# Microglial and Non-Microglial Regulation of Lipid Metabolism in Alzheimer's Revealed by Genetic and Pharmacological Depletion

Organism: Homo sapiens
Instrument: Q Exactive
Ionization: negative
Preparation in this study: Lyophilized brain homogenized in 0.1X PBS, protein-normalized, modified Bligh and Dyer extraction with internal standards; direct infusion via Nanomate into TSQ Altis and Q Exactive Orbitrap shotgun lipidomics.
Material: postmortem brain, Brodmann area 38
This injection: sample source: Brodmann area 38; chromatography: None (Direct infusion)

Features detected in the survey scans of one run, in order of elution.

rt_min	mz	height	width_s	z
0.44	955.556	6.7e4	7	-
0.44	783.530	6.2e4	6	-
0.44	813.576	4.8e4	14	-
0.44	672.454	4.6e4	4	-
0.44	678.239	4.5e4	9	-
0.44	631.467	6.9e4	5	-
0.44	839.589	6.5e4	20	-
0.45	804.530	6.9e4	3	-
0.45	772.478	6.0e4	6	-
0.46	606.874	1.5e5	5	1
0.46	785.510	1.4e5	6	-
0.46	559.467	1.3e5	10	-
0.46	788.574	1.1e5	10	-
0.46	868.592	1.1e5	5	-
0.46	906.513	8.2e4	18	-
0.46	588.501	8.1e4	14	-
0.46	823.575	7.9e4	4	-
0.46	909.634	7.0e4	9	-
0.46	868.512	6.7e4	4	-
0.46	737.437	6.7e4	6	-
0.46	581.237	6.2e4	5	-
0.46	892.479	6.0e4	5	-
0.46	584.946	4.7e4	4	-
0.47	822.556	1.5e5	4	-
0.47	776.550	1.5e5	11	-
0.47	700.522	1.4e5	3	-
0.47	782.490	1.4e5	5	-
0.47	889.554	1.3e5	9	-
0.47	885.586	1.3e5	3	-
0.47	565.514	1.3e5	4	-
0.47	607.467	1.2e5	5	-
0.47	714.996	1.1e5	11	-
0.47	842.498	1.1e5	6	-
0.47	617.867	1.1e5	3	2
0.47	728.506	1.1e5	13	-
0.47	843.509	1.1e5	6	-
0.47	760.541	1.1e5	6	-
0.47	699.973	1.0e5	3	2
0.47	744.511	1.0e5	5	-
0.47	861.633	9.7e4	4	-
